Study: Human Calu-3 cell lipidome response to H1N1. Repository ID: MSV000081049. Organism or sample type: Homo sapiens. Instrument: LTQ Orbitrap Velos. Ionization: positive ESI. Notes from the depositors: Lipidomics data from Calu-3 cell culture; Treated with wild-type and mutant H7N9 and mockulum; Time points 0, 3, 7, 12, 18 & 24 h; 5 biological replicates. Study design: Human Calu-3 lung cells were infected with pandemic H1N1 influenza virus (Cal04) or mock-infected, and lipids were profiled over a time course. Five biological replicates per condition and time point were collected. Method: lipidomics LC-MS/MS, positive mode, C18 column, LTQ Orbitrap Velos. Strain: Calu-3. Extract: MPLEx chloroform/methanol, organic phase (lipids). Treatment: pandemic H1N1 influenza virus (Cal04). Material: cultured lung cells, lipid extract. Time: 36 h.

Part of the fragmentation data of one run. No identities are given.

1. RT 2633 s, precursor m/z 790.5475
773.624/44;
772.671/77;
747.665/15;
731.147/46;
649.613/15;
644.436/10;
605.558/100;
591.466/18;
572.231/18;
524.387/11;
465.090/13;
461.145/11;
435.258/16;
296.246/11

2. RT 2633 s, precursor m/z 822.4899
822.490/100;
766.429/9;
765.421/3;
604.326/15;
601.339/5;
586.316/31;
386.163/16;
382.168/5;
370.169/3;
368.153/23;
325.147/6;
219.171/13;
184.070/5;
164.004/6

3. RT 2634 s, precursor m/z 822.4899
804.486/3;
766.484/38;
763.670/6;
604.369/53;
588.451/5;
586.368/100;
484.309/2;
386.163/19;
382.230/7;
370.178/3;
368.140/19;
325.201/7;
270.178/3;
257.236/3

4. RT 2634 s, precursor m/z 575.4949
575.495/100;
265.249/23;
237.218/30;
149.130/31;
137.130/18;
135.115/59;
123.115/28;
121.099/59;
111.115/23;
109.100/52;
107.084/20;
97.100/44;
95.084/80;
93.069/17

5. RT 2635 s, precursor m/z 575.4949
559.482/21;
558.577/25;
557.446/30;
517.411/8;
501.555/36;
321.301/32;
293.290/10;
266.247/9;
265.186/100;
247.157/20;
238.235/9;
237.187/70;
219.244/10;
135.079/16

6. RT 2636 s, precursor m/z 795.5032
459.242/66;
457.226/66;
441.230/2;
439.217/3;
361.266/12;
359.250/24;
339.284/100;
337.269/91;
195.000/10;
184.071/14;
120.964/66;
95.084/2

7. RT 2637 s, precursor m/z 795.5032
777.532/13;
736.623/2;
459.232/89;
457.249/100;
361.308/2;
359.334/5;
339.313/4;
337.326/4

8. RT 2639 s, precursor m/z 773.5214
765.076/16;
755.718/74;
755.086/22;
731.690/28;
717.451/18;
714.637/20;
619.783/23;
601.741/24;
579.712/20;
463.191/17;
417.329/24;
391.297/16;
185.034/18;
184.119/100

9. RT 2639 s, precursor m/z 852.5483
796.435/18;
795.419/8;
792.479/24;
752.415/7;
710.457/7;
694.479/11;
634.337/34;
622.417/13;
602.305/8;
546.242/9;
416.174/21;
384.152/8;
219.171/8;
184.070/100

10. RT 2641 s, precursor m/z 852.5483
834.498/35;
796.539/58;
793.578/81;
792.549/68;
765.533/34;
710.770/40;
694.559/46;
667.763/27;
634.383/100;
622.564/21;
602.375/40;
588.409/23;
416.213/22;
287.047/29

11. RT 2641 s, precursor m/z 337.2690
337.269/100;
263.233/5;
161.130/4;
147.115/5;
137.130/3;
135.115/4;
133.099/5;
123.115/8;
121.099/6;
109.100/12;
107.084/4;
97.100/5;
95.084/19;
93.069/4

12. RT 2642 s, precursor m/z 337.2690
337.269/91;
320.051/14;
319.244/66;
279.148/17;
263.287/100;
245.166/59;
189.092/16;
175.181/24;
163.167/34;
161.136/20;
149.124/18;
147.095/25;
135.132/22;
95.129/21

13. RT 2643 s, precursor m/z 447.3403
438.802/17;
431.285/23;
430.346/21;
429.343/61;
404.669/14;
401.253/10;
391.137/33;
386.293/10;
335.295/20;
307.250/84;
289.185/81;
211.223/44;
141.181/100;
85.113/15

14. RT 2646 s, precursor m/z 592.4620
592.461/45;
184.071/18;
124.998/4;
104.106/100

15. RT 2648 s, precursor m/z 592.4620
583.859/54;
576.432/38;
575.359/100;
574.487/79;
573.642/26;
557.486/15;
534.502/53;
533.298/49;
532.293/19;
531.354/24;
515.624/18;
505.453/18;
462.269/18;
184.058/18

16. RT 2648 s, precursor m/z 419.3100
393.962/3;
385.855/3;
310.138/3;
254.234/2;
184.156/3;
178.853/2;
153.052/41;
149.021/100;
117.068/4

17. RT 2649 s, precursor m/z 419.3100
402.298/7;
401.333/16;
377.251/3;
361.214/2;
303.215/6;
293.106/29;
289.059/6;
275.074/100;
273.779/4;
272.710/2;
261.122/7;
148.981/17;
141.183/3;
127.057/50

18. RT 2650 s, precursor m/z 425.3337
415.855/12;
408.384/30;
407.300/100;
393.208/9;
383.314/9;
381.705/10;
369.233/16;
365.185/15;
339.681/13;
337.291/12;
267.168/10;
253.076/10;
233.266/8;
217.078/9

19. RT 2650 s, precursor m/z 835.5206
797.179/5;
765.413/5;
748.482/100;
652.594/12;
650.495/8;
622.579/4;
479.182/12;
475.206/5;
343.179/5;
207.994/11;
186.020/5;
185.073/5;
184.070/45;
99.112/6

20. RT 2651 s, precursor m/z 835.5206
818.515/6;
817.510/19;
791.235/7;
776.647/16;
761.340/13;
749.167/8;
748.477/100;
747.588/20;
533.052/6;
506.227/5;
499.285/7;
497.232/10;
481.325/9;
479.247/23

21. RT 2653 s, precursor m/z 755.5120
738.559/15;
737.480/100;
711.135/11;
697.724/7;
696.575/25;
695.529/22;
694.883/7;
681.532/28;
663.557/16;
657.589/7;
601.601/7;
569.441/8;
339.334/36;
337.250/44

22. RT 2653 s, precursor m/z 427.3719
427.375/45;
409.377/6;
269.207/12;
217.193/4;
185.114/3;
149.130/4;
147.063/10;
135.115/4;
129.053/72;
123.115/5;
111.043/100;
109.099/6;
101.058/45;
95.084/6

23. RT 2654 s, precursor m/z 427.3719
410.318/4;
409.334/22;
367.266/3;
287.225/27;
269.182/100;
129.004/12;
111.074/5

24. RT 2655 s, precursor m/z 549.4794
549.480/100;
239.233/10;
237.218/12;
219.207/12;
149.130/9;
139.110/7;
137.131/12;
135.115/25;
123.115/21;
121.099/29;
111.115/7;
109.100/29;
97.100/18;
95.084/38

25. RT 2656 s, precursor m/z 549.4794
540.727/29;
532.418/29;
531.395/100;
490.287/10;
489.151/15;
395.377/22;
313.274/78;
239.200/46;
237.141/78;
219.087/37;
211.213/11;
137.087/18;
135.037/16;
123.035/13

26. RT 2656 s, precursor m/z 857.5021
597.477/4;
575.495/22;
283.015/100;
265.005/4;
184.071/11

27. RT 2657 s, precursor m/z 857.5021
770.616/3;
615.543/6;
597.514/49;
575.507/35;
282.961/100;
265.030/5;
183.997/3

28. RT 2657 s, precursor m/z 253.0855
239.915/9;
235.200/8;
229.920/34;
195.033/38;
193.000/16;
168.982/100;
150.953/19;
132.961/27;
126.935/14;
123.115/11;
116.966/50;
109.100/7;
108.925/66;
95.084/12

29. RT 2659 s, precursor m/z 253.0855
235.198/86;
225.196/7;
217.198/14;
210.995/75;
207.191/10;
194.988/100;
193.086/37;
177.127/5;
174.976/9;
169.051/6;
151.123/6;
139.107/5;
125.144/8;
59.058/23

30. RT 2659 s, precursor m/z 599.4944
599.494/100;
313.269/61;
137.130/17;
135.115/37;
133.099/26;
123.115/29;
121.099/51;
119.084/21;
109.100/47;
107.084/30;
105.069/18;
95.084/76;
93.069/37;
91.053/22

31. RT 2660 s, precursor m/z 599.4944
591.066/5;
582.632/6;
581.374/11;
540.696/5;
539.388/10;
536.354/4;
353.230/4;
339.290/40;
337.323/9;
319.239/9;
317.359/4;
313.236/100;
311.250/19;
243.222/4

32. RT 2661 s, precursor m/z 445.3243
436.757/14;
432.259/5;
428.997/100;
427.349/50;
403.086/5;
399.305/6;
311.297/6;
307.250/64;
305.221/8;
289.093/13;
287.142/19;
141.153/13;
139.086/25;
99.123/7

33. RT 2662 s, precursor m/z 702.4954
685.468/8;
684.576/10;
643.528/4;
605.363/3;
604.714/4;
524.164/4;
503.211/16;
484.232/30;
415.314/4;
364.213/9;
306.205/4;
220.098/4;
219.136/4;
184.008/100

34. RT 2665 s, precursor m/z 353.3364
336.203/6;
335.231/37;
320.999/2;
317.256/6;
295.877/3;
293.272/5;
285.264/100;
283.226/6;
265.143/3;
255.152/2;
247.137/2;
184.953/2;
143.000/2

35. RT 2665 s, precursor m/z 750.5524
750.552/63;
186.075/2;
185.074/5;
184.070/100;
100.111/3

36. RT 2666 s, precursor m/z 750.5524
732.733/10;
732.046/3;
691.614/3;
690.534/2;
689.207/2;
609.582/4;
566.018/2;
496.376/100;
478.370/40;
390.330/3;
361.353/2;
185.103/2;
184.031/28

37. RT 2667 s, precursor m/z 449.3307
432.224/18;
431.324/100;
413.476/9;
405.899/12;
393.297/19;
392.357/10;
391.184/27;
373.294/12;
366.350/7;
361.154/7;
351.148/8;
308.148/12;
141.099/7;
135.141/7

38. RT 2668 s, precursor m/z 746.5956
729.561/7;
728.482/17;
687.475/7;
605.622/16;
561.519/3;
547.379/5;
388.316/2;
383.217/14;
364.277/26;
291.177/2;
184.006/100

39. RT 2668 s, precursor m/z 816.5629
816.559/10;
481.223/24;
479.208/26;
463.212/30;
461.197/27;
423.264/7;
264.264/12;
220.174/11;
219.171/11;
198.971/5;
184.070/100;
176.989/5;
124.998/5;
124.936/14

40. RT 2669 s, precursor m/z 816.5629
799.701/11;
798.811/4;
757.547/5;
631.712/5;
598.554/5;
597.630/4;
492.562/4;
481.326/13;
479.308/5;
474.574/7;
463.267/100;
461.207/64;
423.328/5;
184.208/6

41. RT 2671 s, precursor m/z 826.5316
809.644/30;
808.550/76;
794.662/12;
791.422/12;
790.565/30;
768.424/15;
767.612/91;
741.405/18;
739.606/34;
658.973/14;
646.488/100;
641.627/42;
606.360/31;
184.118/50

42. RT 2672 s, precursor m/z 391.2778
373.227/3;
279.090/100;
260.957/24;
166.947/14;
148.988/66;
113.116/28;
71.093/6

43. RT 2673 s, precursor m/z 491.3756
483.211/15;
474.438/20;
473.528/100;
471.352/12;
455.348/21;
449.170/22;
446.332/16;
434.208/10;
433.336/20;
431.291/36;
417.398/18;
415.333/18;
247.186/9;
155.070/16

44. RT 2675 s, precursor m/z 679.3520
662.519/100;
661.640/79;
660.916/24;
643.499/9;
636.398/7;
634.861/16;
621.422/9;
619.534/10;
618.744/10;
585.427/8;
532.484/7;
309.218/10;
307.270/12;
184.096/11

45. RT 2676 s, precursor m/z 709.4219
692.428/53;
691.422/48;
690.681/23;
681.004/25;
652.361/19;
650.608/32;
649.562/26;
638.627/16;
624.054/14;
611.744/24;
585.730/15;
483.493/74;
482.351/100;
184.136/17

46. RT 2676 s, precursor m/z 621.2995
621.298/100;
565.238/4;
509.177/27;
453.115/14;
433.147/29;
377.086/4;
335.172/16;
279.110/17;
271.201/24;
243.171/4;
223.048/12;
215.140/12;
213.160/4;
159.078/4

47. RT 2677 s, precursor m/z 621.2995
604.468/3;
565.285/100;
561.389/2;
509.232/45;
453.120/6;
433.180/20;
415.209/4;
351.196/2;
335.125/18;
279.124/5;
271.160/15;
241.186/8;
227.144/3;
215.163/4

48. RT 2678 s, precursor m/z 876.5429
859.796/24;
858.784/27;
833.479/13;
832.756/19;
818.626/100;
817.709/66;
800.615/14;
791.472/41;
789.590/53;
788.517/21;
726.451/15;
691.760/25;
658.802/25;
614.565/20

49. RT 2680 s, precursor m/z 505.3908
497.512/15;
496.726/82;
488.312/32;
487.397/100;
478.298/17;
475.267/12;
463.813/13;
447.352/13;
445.359/35;
420.061/11;
405.789/9;
386.352/10;
197.079/16;
193.178/9

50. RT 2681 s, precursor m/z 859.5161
599.484/4;
577.500/19;
576.494/7;
575.498/5;
523.158/2;
521.151/3;
313.270/2;
285.019/20;
284.018/34;
283.015/100;
263.252/5;
262.249/7;
185.074/10;
184.071/75

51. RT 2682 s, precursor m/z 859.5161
841.642/23;
800.506/18;
772.186/12;
617.457/15;
599.628/94;
598.593/13;
577.574/43;
576.548/13;
534.730/15;
503.182/14;
285.030/32;
283.993/27;
283.030/100;
184.043/25

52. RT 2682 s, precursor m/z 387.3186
369.385/3;
151.146/2;
137.130/7;
123.115/27;
121.063/17;
111.115/14;
109.100/58;
105.068/45;
103.053/7;
97.100/32;
95.084/100;
93.069/3;
91.053/2

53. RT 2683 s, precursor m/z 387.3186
369.311/10;
267.221/100;
265.200/2;
249.175/12;
151.085/3;
137.059/4;
123.054/4;
111.141/3;
109.035/3;
105.033/11;
97.081/5

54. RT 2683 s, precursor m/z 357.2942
339.218/5;
326.848/23;
324.402/4;
316.854/100;
287.003/10;
286.009/5;
282.940/5;
280.937/4;
275.260/4;
267.963/23;
267.089/4;
227.922/14;
144.098/4;
115.037/100

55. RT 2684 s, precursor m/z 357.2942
348.889/5;
340.155/9;
339.230/42;
311.239/5;
297.084/10;
283.115/17;
267.180/5;
265.097/5;
247.080/4;
245.077/100;
227.122/13;
133.054/43;
115.071/50;
113.052/6

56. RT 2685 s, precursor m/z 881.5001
881.498/2;
639.487/2;
621.477/15;
599.494/11;
415.216/2;
313.269/10;
283.015/100;
265.005/4;
203.050/2

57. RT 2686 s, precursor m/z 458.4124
458.414/52;
440.403/4;
325.305/50;
174.146/100;
156.136/16;
116.105/3;
98.095/3

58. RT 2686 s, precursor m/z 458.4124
441.468/10;
440.522/17;
326.381/5;
325.282/100;
174.081/59;
156.153/6

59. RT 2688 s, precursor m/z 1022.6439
1005.607/7;
1004.634/100;
959.475/8;
937.581/7;
923.615/4;
904.568/4;
903.591/51;
880.668/5;
860.561/15;
842.605/6;
680.506/8;
639.526/5;
536.573/11;
518.448/19

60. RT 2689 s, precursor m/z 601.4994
315.277/28;
314.273/42;
313.270/23;
133.099/36;
120.087/25;
119.084/50;
109.100/49;
107.084/22;
106.072/24;
105.069/46;
96.088/25;
95.084/100;
93.069/29;
91.053/56
